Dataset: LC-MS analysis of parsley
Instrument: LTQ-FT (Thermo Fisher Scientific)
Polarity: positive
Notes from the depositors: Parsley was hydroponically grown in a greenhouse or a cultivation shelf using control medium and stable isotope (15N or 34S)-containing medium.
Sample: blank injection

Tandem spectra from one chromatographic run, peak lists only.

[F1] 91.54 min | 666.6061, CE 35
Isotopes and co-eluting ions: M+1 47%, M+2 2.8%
649.2372 999
417.3220 314
650.0749 302
388.7123 290
621.3615 199
464.0670 191
635.7350 157
469.5632 142
255.3219 141
614.2031 127
542.2180 124
479.5235 116
458.1973 116
389.7014 107
626.0441 107
312.3373 100
595.5731 99
618.3466 91
572.4439 83
534.6984 82
441.2114 82
411.2617 74

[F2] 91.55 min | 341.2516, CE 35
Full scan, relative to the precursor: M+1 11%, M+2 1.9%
323.3043 999
305.3017 90
247.1087 66
229.0727 45
187.0783 40
173.0720 35
228.2275 33
135.0191 31
121.0016 31
313.3713 29
183.1179 28
245.1886 25
143.0076 24
168.7986 22
295.2653 21
159.0451 16
324.2010 14
167.1455 13
205.2431 12
165.0480 12
157.0636 11

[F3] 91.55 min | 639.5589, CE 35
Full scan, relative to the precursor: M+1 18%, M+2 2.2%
621.5844 999
389.3544 966
407.0436 443
611.6454 260
387.3876 193
373.2068 109
603.4271 83
404.3197 76
205.1147 74
572.5829 58
368.7654 57
392.2599 51
409.6567 51
581.7255 51
393.3561 51
550.8814 48
506.1989 45
593.4980 45
622.2401 40
363.2787 38
609.6221 38
234.0489 38

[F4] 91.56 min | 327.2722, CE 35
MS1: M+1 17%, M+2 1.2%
310.2834 999
309.2564 332
213.0411 59
214.1178 57
250.2277 53
128.9923 50
299.3730 38
155.0000 36
110.9819 32
143.0556 31
297.1334 29
156.0747 25
108.9619 25
228.1179 23
281.3157 21
318.3520 17
144.0973 17
254.0727 16
300.3737 15
200.1218 15
97.0004 15
129.9266 14

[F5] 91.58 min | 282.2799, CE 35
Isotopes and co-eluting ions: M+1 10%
265.1879 999
247.2827 891
149.0560 95
177.1836 70
163.0842 70
135.1291 69
266.0520 67
109.0313 53
94.9845 49
96.9997 45
191.2158 44
226.0872 42
184.1970 42
198.2238 40
156.1382 37
142.0266 35
212.2124 32
125.1102 31
151.1105 31
111.0094 30
123.0279 29
137.0904 28

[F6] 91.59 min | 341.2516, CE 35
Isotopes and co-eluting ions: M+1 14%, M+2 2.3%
323.2257 999
247.2070 86
229.1558 71
305.3290 65
228.1587 49
187.1106 48
173.0872 45
158.9699 33
143.0540 28
295.2753 28
151.9877 25
121.0422 25
135.0806 24
251.1511 22
299.2387 21
165.0869 21
215.1329 19
157.0062 19
183.0464 16
167.2158 16
168.9935 15
205.2418 15

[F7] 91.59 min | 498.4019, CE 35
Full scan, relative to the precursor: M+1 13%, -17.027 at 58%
481.2967 999
480.5847 269
173.0453 127
288.8670 57
470.3852 43
489.4636 41
349.0705 23
452.7307 19
425.7322 18
445.4407 16
311.1310 16
449.2399 15
411.6779 13
331.2612 13
290.8573 12
233.0505 12
474.8346 12
421.1859 11
467.5724 11
364.9428 11
408.2184 11

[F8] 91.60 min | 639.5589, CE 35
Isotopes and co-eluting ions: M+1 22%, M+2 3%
621.5253 999
389.2922 597
371.3323 220
611.6537 130
369.2454 114
407.1863 98
441.3107 81
387.3691 75
603.2653 72
386.4484 67
373.4288 54
553.3987 50
419.3054 50
224.8630 47
622.4135 45
590.5764 42
595.4207 42
205.2463 36
313.0257 36
527.3762 34
277.1279 34
220.9493 31

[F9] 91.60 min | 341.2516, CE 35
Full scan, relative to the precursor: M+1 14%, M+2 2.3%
307.2670 999
122.8656 555
301.2965 508
302.0195 443
109.0354 441
175.0548 426
249.2235 394
150.8945 360
247.1134 331
189.1104 255
327.2372 181
110.9688 177
297.2910 176
187.0507 171
134.9225 170
142.8877 160
137.1121 134
147.0626 104
148.8384 93
193.2069 93
316.3250 82
299.1158 78

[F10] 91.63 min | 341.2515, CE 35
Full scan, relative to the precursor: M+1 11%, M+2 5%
323.3196 999
247.1448 112
229.1513 89
305.2724 55
173.1141 46
228.0829 44
313.2593 37
215.0668 35
121.0305 31
183.0192 30
143.0041 26
295.2455 21
135.1354 21
187.1130 21
312.2922 20
165.0718 19
109.0647 18
116.9422 18
248.2004 17
158.8797 17
167.1706 17
156.9547 17

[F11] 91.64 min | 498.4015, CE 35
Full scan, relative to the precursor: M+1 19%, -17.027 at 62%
481.2222 999
480.5490 277
230.8163 69
463.0229 39
173.1220 38
288.7642 35
369.4567 35
174.9706 26
442.2315 25
482.1444 23
456.9274 22
489.4505 21
486.4150 20
438.5247 18
300.0035 17
232.8255 14
351.3242 13
472.4055 12
199.0258 12
479.6910 11
424.4201 10

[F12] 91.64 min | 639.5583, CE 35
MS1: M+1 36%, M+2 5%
621.5810 999
389.4080 564
407.0554 416
387.3873 282
371.3676 271
369.2548 227
388.7493 163
619.5533 121
585.4387 116
205.2158 98
611.3629 91
563.3890 80
551.8936 77
425.3849 77
622.5419 77
411.6903 73
395.0690 71
612.0368 69
309.1801 66
367.4485 66
451.1586 63
554.4747 62

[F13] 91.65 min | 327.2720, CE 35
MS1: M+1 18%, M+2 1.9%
310.2275 999
309.2327 421
250.2675 79
282.3303 75
128.9259 63
96.9834 46
213.1776 45
228.1169 40
214.1266 38
142.9954 38
292.3217 37
130.9278 32
155.0256 28
297.2253 28
268.2211 26
111.0414 23
130.0679 22
140.9945 21
291.2929 20
300.2389 20
112.0940 19
299.3556 18

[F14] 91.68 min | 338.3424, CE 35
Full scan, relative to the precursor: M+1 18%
321.2555 999
303.3439 718
149.0303 57
212.2329 55
254.2802 54
268.2819 51
240.2569 50
226.2668 49
282.2630 49
135.0978 44
184.1797 44
177.1436 43
163.0866 38
198.1472 38
191.2060 37
156.0617 34
247.2356 34
142.0728 32
170.1705 27
125.0336 25
219.2187 23
110.9768 22

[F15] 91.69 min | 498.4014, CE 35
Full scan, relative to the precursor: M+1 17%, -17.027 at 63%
481.3043 999
480.5576 234
230.8849 59
289.0232 48
172.7989 38
463.3253 30
442.3655 20
431.4435 19
457.1144 19
232.8067 17
452.4342 17
394.2591 12
462.2684 12
344.2571 11
454.4364 11
472.7921 11

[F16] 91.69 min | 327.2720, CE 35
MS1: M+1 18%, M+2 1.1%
310.2584 999
309.2487 348
250.2715 58
214.0349 54
228.1036 53
282.2234 47
128.9836 44
292.1206 44
249.2550 42
129.9649 40
213.0461 37
279.2699 36
227.1530 31
168.9851 30
300.2774 24
111.9529 23
111.0146 23
141.1257 21
199.0694 20
296.8934 19
254.1686 15
299.3008 15

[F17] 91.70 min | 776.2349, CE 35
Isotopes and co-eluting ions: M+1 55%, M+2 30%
281.1560 999
758.5895 897
759.5415 754
741.3690 588
371.1348 574
503.0522 519
504.0435 404
444.9719 392
429.0966 298
387.3419 246
504.9438 194
249.0675 192
282.0524 185
555.4841 142
354.9282 134
519.1689 134
430.0290 126
519.8007 126
591.4722 119
703.4919 106
253.1610 104
549.3940 98

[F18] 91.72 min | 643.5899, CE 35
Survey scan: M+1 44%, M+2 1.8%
625.7667 999
423.3403 977
624.9254 817
583.8959 791
627.0312 717
283.2596 685
507.4748 682
316.8605 584
555.7503 450
191.1601 427
488.4474 423
428.3226 397
409.2526 370
545.3786 368
605.6599 343
281.0836 316
602.6069 316
639.4705 315
364.9860 289
624.3173 266
525.5030 262
607.2597 262

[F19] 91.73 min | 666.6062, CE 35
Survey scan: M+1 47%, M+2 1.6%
648.5582 999
625.6680 233
630.3760 207
578.5450 200
589.9498 156
417.2941 156
607.6924 156
309.2637 130
646.2273 130
198.8522 130
596.4004 122
441.3568 121
235.2059 121
657.4572 115
605.1131 112
444.6650 103
620.4744 103
372.3984 103
570.9445 95
621.5600 86
399.8708 86
313.2078 77

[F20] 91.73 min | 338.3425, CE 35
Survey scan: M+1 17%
321.3264 999
254.2598 63
163.0907 53
149.0890 52
240.1941 50
177.1020 44
212.2090 44
135.0903 41
123.0568 35
198.2420 33
184.1224 33
268.3361 32
170.1966 30
128.0300 25
111.0074 25
205.2231 24
151.0821 23
109.0113 22
137.0734 22
191.1549 22
207.2101 22
121.0338 20

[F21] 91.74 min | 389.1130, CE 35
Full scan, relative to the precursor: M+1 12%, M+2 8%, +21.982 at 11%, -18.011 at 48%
370.6558 999
136.9748 778
134.9032 643
371.3868 539
135.9362 477
360.2549 129
338.9010 125
312.3865 102
326.0383 99
152.9084 90
279.7135 90
342.2849 85
150.9388 76
329.2575 76
137.9212 72
244.9798 72
297.0307 72
266.1167 72
152.0136 67
212.0034 59
229.8028 58
250.9707 58

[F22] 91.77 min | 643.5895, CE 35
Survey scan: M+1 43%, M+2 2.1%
625.5958 999
335.2905 572
602.1916 417
523.5623 400
633.5460 394
634.4167 298
336.7596 283
565.2947 219
629.5569 183
556.3752 182
457.3260 170
277.2094 170
599.0706 161
566.4404 158
203.0627 146
614.6796 146
620.1180 146
567.3076 145
585.3887 145
353.2605 133
572.2523 133
416.6600 133

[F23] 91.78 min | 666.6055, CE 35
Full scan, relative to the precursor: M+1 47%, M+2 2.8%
649.3395 999
625.3372 971
327.0429 755
647.9632 681
657.8504 661
447.4102 536
575.4366 533
512.6034 500
635.5044 475
544.9288 469
560.6107 469
578.4161 438
622.5627 437
399.1244 437
485.8693 437
611.8347 406
254.9716 405
454.9718 405
602.5953 374
591.3781 372
607.4128 342
260.1953 341

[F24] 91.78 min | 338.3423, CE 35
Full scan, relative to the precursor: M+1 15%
303.3594 999
320.6573 152
240.3003 88
163.0982 75
212.1909 74
135.0588 71
282.3537 63
149.1142 59
226.1563 53
177.1710 45
124.9574 44
191.1900 43
109.0159 42
198.2468 41
127.9980 39
233.2835 39
156.1255 37
142.0742 37
123.0239 36
205.2214 35
184.1874 33
137.0963 32

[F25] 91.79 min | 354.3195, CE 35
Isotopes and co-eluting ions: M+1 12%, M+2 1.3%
313.2173 999
331.1149 517
295.2444 81
326.3948 76
336.3474 66
110.9627 18
129.1038 15
267.1000 13

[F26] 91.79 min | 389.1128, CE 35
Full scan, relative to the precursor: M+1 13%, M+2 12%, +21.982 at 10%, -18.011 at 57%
371.2899 999
370.3870 591
134.9479 547
136.9489 466
297.0785 383
135.9493 223
348.1515 165
368.6652 153
351.0835 140
153.0369 122
281.1995 118
151.8243 107
317.3057 103
286.2474 101
365.9638 86
352.2932 85
252.3066 81
167.0411 81
133.0588 81
274.2244 56
151.0495 55
359.1928 51

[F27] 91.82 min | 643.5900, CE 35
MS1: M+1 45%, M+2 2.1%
625.3106 999
467.1375 259
348.1011 184
410.9442 171
599.1149 171
553.1556 161
262.1364 159
370.8028 159
471.4512 159
508.2452 146
425.7872 146
487.1445 134
337.3972 134
629.2505 134
580.5491 133
499.3627 109
597.7026 71

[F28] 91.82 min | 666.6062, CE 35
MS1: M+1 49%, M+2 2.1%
648.5599 999
649.6180 804
615.9189 319
568.2968 309
625.3913 298
537.8721 292
465.5577 173
604.2518 155
255.0150 154
547.0583 136
380.1717 125
612.0595 125
521.5356 125
371.1687 116
400.4008 115
590.8148 99
620.3159 97
260.0803 95
577.7394 95
556.3706 86
373.3140 85
635.8243 76

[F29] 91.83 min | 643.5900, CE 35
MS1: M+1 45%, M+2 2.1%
626.7707 999
608.8510 597
627.4135 589
598.3626 457
590.7270 348
600.3080 320
441.6788 274
557.5012 273
329.3712 272
599.5589 254
297.7969 248
351.0810 203
591.3469 203
357.0679 203
596.3737 179
520.0932 157

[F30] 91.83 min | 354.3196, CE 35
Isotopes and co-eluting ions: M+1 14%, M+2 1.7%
313.2278 999
331.0619 471
326.3939 82
336.3380 76
295.2283 68
128.9071 22
318.3583 12

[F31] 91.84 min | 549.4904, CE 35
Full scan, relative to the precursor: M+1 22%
531.5944 999
239.1515 878
530.6723 798
518.5950 551
257.1635 408
526.4794 371
415.8328 283
267.2218 177
532.4200 177
309.3821 176
326.2989 146
489.8276 145
485.3926 144
533.7859 135
405.4977 124
312.8019 124
425.2234 115
381.2609 114
519.4321 114
282.7111 113
492.4758 104
249.2654 103

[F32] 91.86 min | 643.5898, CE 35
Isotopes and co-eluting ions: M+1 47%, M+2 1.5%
626.4097 999
248.2718 292
504.6010 273
613.6113 200
233.1303 193
627.0766 183
634.7731 175
538.1186 173
608.8591 165
546.7630 165
296.2703 144
515.5082 138
389.4727 135
595.0936 135
254.2449 125
616.4620 125
567.2944 115
442.7715 106
558.3029 105
574.7781 105
585.7135 105
557.1815 96

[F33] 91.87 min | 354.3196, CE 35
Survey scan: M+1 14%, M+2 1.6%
313.2063 999
331.0438 517
336.2887 80
295.2924 45
128.9757 12

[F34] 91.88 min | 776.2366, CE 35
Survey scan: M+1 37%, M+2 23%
429.0031 999
740.6506 813
757.3788 718
281.1598 619
355.0780 548
503.2303 520
730.6923 453
250.9393 310
297.0543 274
265.1388 272
641.5149 238
736.3224 237
761.3799 210
341.3737 189
408.2856 154
587.7586 147
388.7520 146
434.9531 136
758.6071 136
519.3123 127
637.2057 127
415.3676 109

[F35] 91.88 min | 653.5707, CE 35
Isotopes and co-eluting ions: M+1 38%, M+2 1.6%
635.6380 999
383.3723 159
389.2178 88
599.4283 44
644.1819 36
401.2898 35
403.2361 28
265.2975 27
371.3497 25
271.2303 24
573.4941 23
620.4796 19
443.6821 19
257.2782 17
385.0542 15
435.3802 15
467.3814 14
611.6237 14
317.3176 13
186.9675 13
407.3166 13
406.4869 13

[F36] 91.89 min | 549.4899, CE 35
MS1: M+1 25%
531.0801 999
239.1124 529
540.2252 284
505.3506 192
503.3005 186
237.2586 169
491.7094 123
504.3381 116
518.5184 116
375.2679 110
313.6804 103
378.8328 103
531.8561 97
348.2245 96
181.1050 89
489.7642 88
311.2504 88
281.2092 81
391.4537 75
388.4484 68

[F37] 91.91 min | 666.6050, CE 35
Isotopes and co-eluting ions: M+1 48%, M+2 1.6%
649.6051 999
625.3004 196
637.8951 129
298.1088 111
635.6126 109
411.4860 99
415.2245 87
621.4286 82
535.2739 76
494.4754 76
636.9758 70
291.3575 70
486.1191 70
410.3093 63

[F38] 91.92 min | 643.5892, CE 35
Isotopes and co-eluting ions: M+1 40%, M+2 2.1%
626.3965 999
577.2927 614
598.0821 538
627.3911 467
625.5967 453
523.1475 433
466.6812 429
497.3815 374
612.0444 374
337.6522 335
411.9865 335
357.4358 235
550.0448 234
623.5634 215
407.0798 215
387.2142 214
372.7488 176
316.3705 174

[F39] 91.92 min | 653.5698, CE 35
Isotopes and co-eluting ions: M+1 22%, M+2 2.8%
635.5366 999
383.4551 149
401.4252 96
371.3489 45
389.3845 43
265.1751 30
407.1295 27
617.6331 25
323.3583 24
599.3172 23
375.2023 22
636.2027 19
403.1981 15
631.2652 15
351.2994 14
602.4067 14
219.0966 13
246.8816 13
425.4622 12
445.1633 12
487.3992 12
419.2938 12

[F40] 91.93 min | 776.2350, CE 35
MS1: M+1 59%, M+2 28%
281.1806 999
740.7039 834
429.2939 398
341.0615 323
757.6430 307
758.4511 290
249.0403 241
355.2425 222
724.7978 221
757.0010 218
445.3527 216
371.0651 206
717.2299 189
503.0600 188
509.2095 149
609.6891 115
219.2234 115
733.8514 108
325.2514 101
620.6348 95
749.1586 95
729.2913 94

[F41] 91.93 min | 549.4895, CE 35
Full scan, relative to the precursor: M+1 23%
530.8688 999
531.5186 544
239.0843 347
513.3647 226
400.6716 174
270.9071 174
475.3426 171
507.8625 132
311.2816 132
532.2888 132
393.3549 124
292.9532 115
257.1973 115
491.4461 115
436.1125 107
203.9790 90
449.1862 82
504.0643 81
255.3164 73
496.2225 66
313.3131 48

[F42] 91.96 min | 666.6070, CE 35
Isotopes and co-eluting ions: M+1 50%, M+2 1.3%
648.9579 999
649.6119 535
622.5667 227
415.8561 227
496.5584 208
620.4092 206
631.6912 200
614.9081 184
623.7664 183
545.4161 155
607.3281 155
321.3879 155
563.5182 155
644.3795 146
659.0301 145
639.4864 145
625.8867 137
543.8832 118
311.2413 109
565.3171 109
621.0292 100
417.4714 90

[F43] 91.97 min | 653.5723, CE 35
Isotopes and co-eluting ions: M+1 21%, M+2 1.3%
635.6469 999
383.4448 145
401.2241 72
389.3809 60
387.1278 48
201.0901 47
271.0574 38
341.2628 32
215.0768 29
599.3869 28
593.4199 26
443.5096 26
406.8831 22
233.1982 21
333.3592 19
617.4567 17
247.2886 16
629.5659 16
430.3143 16
294.7651 16
371.2688 16
369.1982 13

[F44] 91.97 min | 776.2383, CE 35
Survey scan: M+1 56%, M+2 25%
280.9874 999
503.0435 959
740.5064 628
370.9325 525
429.1450 372
741.1094 331
757.5911 299
355.1680 246
296.8403 216
753.9386 192
758.4100 174
661.4782 167
221.0120 148
707.8173 148
350.9486 148
509.3218 144
264.9901 141
729.3080 119
561.5048 112
519.0509 112
747.8015 111
591.3847 105

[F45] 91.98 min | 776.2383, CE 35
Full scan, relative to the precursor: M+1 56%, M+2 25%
502.8898 999
758.9534 720
355.1342 683
281.0432 582
740.6907 536
429.1419 440
759.5657 423
741.6945 395
341.9440 373
703.4395 317
430.1842 300
356.0071 295
658.9066 270
756.6645 188
371.0779 172
372.1761 170
281.9871 170
445.2306 163
468.9517 162
655.2350 146
525.4006 138
273.0469 138

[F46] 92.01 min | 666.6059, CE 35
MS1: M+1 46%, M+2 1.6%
649.5054 999
631.6187 260
578.7756 200
648.8773 173
355.0020 165
605.3323 137
581.3005 117
579.4134 112
441.4249 110
635.4223 110
562.4654 110
509.3967 105
621.1674 103
469.4824 97
606.8113 96
531.0633 90
614.4069 89
643.2447 89
650.5866 82
583.7441 82
337.3665 82
623.5889 77

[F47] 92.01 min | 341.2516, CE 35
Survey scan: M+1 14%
323.3738 999
305.2508 58
247.1107 57
121.0541 43
173.0218 39
169.0428 33
229.1089 30
313.2801 28
158.9348 24
143.0408 22
299.2799 21
149.0919 20
183.1929 19
299.9423 17
167.0889 16
215.0922 16
295.1957 16
228.0911 16
106.9441 13
157.0180 13
324.8058 13
187.1158 11

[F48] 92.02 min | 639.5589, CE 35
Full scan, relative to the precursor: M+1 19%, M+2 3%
621.4916 999
389.2695 496
611.5876 287
407.0510 150
369.3627 140
371.3414 125
387.3283 117
406.3658 91
593.3666 77
425.3941 71
403.3687 52
568.1210 50
598.1244 48
603.7086 48
341.1769 48
617.3815 44
622.3039 43
309.0476 42
549.4893 40
197.1692 36
539.1622 31
285.3168 31

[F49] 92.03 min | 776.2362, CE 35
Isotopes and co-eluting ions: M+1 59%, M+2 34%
281.1770 999
759.4380 945
502.8817 899
504.0361 482
741.8683 333
355.0618 330
740.8391 323
758.2147 269
428.9543 199
592.5209 159
444.9511 152
610.3224 147
371.1121 147
511.0917 140
605.9186 128
446.1633 123
340.9807 121
721.7198 118
299.0672 112
685.0870 100
430.2692 100
372.2032 100

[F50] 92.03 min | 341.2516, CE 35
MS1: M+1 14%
325.2943 999
249.2489 57
301.8634 52
108.8745 43
137.0312 37
301.0449 35
307.3292 34
175.0635 33
123.0087 31
299.3300 15
111.0700 14
163.1898 12
268.8720 10

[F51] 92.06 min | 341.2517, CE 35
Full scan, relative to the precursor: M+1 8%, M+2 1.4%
323.2755 999
305.3181 70
247.2800 64
172.9930 36
120.9577 30
158.9625 29
229.1463 26
169.0432 25
313.3209 24
135.1181 23
183.0977 23
299.3465 22
295.2339 22
245.3058 21
143.0811 17
149.0315 17
197.1531 17
211.0963 17
233.0910 15
215.1464 13
130.9796 13
205.1617 11

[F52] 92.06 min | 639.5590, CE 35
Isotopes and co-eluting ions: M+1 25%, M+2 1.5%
621.4670 999
389.3438 702
406.7036 652
611.5836 295
371.4027 273
593.2446 146
369.3065 126
232.9711 122
388.6592 101
387.4426 92
598.2800 73
407.3853 69
260.8742 63
547.7440 53
426.9954 53
357.2713 52
512.1374 49
601.1404 47
375.2809 46
585.6077 46
377.2711 43
498.5845 43

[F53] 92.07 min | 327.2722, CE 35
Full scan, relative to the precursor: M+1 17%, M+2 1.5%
310.2691 999
309.2461 398
228.0916 67
249.2508 62
213.1554 56
282.2017 53
142.9937 45
250.2400 41
129.0859 39
214.1283 36
297.2100 30
108.9572 25
227.1115 25
130.0796 24
291.3598 24
199.1207 24
168.8197 19
109.9830 19
268.2766 18
140.9718 17
155.0749 17
137.1029 17

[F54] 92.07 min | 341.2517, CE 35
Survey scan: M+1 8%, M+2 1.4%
325.3403 999
324.3521 300
307.3071 75
175.0801 55
247.2558 44
109.0658 43
301.1320 33
297.1355 22
123.0974 21
137.0785 19
269.3029 19
249.2560 15
302.0427 15
104.9204 12
163.1116 11

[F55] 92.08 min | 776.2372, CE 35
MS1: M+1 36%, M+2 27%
759.4064 999
742.5377 873
504.7810 804
281.1558 683
355.2276 572
282.0935 443
503.7039 373
741.6299 336
373.0750 320
341.0029 315
717.7534 305
446.9627 287
520.6394 267
431.0898 258
735.2767 195
267.0459 191
623.8038 183
677.5800 174
312.1877 152
285.3071 142
531.1207 132
477.7005 132

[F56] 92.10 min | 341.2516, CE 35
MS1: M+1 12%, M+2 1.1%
323.2784 999
172.9648 49
305.2894 44
247.2350 42
299.2494 31
121.0586 31
313.3914 26
183.0905 25
223.2069 24
299.9912 23
109.0213 22
229.1419 21
295.1306 20
142.9737 19
116.9315 15
135.0415 15
161.1281 15
187.0871 14
107.0145 14
130.8583 13
158.9922 12
132.8456 12

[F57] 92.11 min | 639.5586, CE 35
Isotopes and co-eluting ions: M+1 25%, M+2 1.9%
621.5146 999
389.3204 610
407.0969 472
611.5706 281
406.3324 207
371.2811 106
387.2488 105
311.2793 75
593.5777 63
603.4242 59
594.3439 49
188.9100 44
577.3039 39
369.2733 37
512.3443 34
489.3000 34
230.9613 34
507.2613 32
425.3982 32
465.4526 31
505.2286 30
321.0573 29

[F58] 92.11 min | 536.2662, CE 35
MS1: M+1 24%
505.1369 999
517.5080 63
491.5527 52
265.2525 50
487.3330 46
518.3508 45
383.2053 41
399.2764 28
385.2790 23
481.2849 19
490.2573 19
364.2711 17
519.4755 17
263.0608 16
221.1352 13
500.2944 13
205.1026 12
507.5468 10

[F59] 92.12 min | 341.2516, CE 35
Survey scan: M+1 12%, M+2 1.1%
325.3482 999
324.2712 165
301.3421 70
307.3403 49
123.0373 48
108.9926 42
175.0294 32
249.1102 31
326.2761 25
283.1602 21
302.0244 19
151.1249 19
171.0445 19
111.0657 18
161.0664 16
172.9169 16
312.2401 15
136.8776 12
245.1910 12
105.0763 11
193.0506 10

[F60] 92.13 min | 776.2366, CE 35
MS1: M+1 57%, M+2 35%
741.7953 999
280.9196 730
760.4650 621
742.6720 610
282.0911 490
371.0607 426
355.1840 358
256.9372 354
504.2462 326
430.0461 325
731.5976 295
429.2209 285
740.8831 267
223.1696 246
748.5892 235
761.5579 217
716.6772 216
549.1941 208
501.3089 207
504.9125 196
525.4137 189
759.3638 188

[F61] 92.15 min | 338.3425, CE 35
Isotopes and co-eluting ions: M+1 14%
321.2932 999
303.3684 719
226.2888 93
163.1698 64
268.2848 60
240.2584 59
254.2310 57
282.3251 51
149.0997 48
197.9273 48
111.0117 44
177.2151 42
135.0302 38
109.0066 34
204.9801 34
123.0506 32
156.1125 32
170.0572 30
124.9832 26
184.1117 25
247.2510 25
233.2891 23

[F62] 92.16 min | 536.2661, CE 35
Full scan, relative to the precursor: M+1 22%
505.2798 999
399.1948 71
263.0928 62
385.1912 56
504.6631 38
487.1338 26
383.2374 24
517.5021 21
518.5046 20
223.1047 18
272.8851 15
327.0496 13
489.5834 13
369.0730 12
477.5733 11
381.3588 10
486.1898 10

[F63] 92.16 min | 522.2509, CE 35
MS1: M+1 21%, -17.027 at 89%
504.9563 999
491.4559 120
257.1386 80
189.1166 63
213.0042 60
269.8369 54
505.5987 53
309.7047 44
422.2679 44
498.3394 42
254.0724 42
355.4188 42
435.3288 36
478.4875 36
503.4507 36
396.3220 31
461.3066 31
493.2145 31
385.1906 28
472.2657 28
457.5474 26
287.2549 26
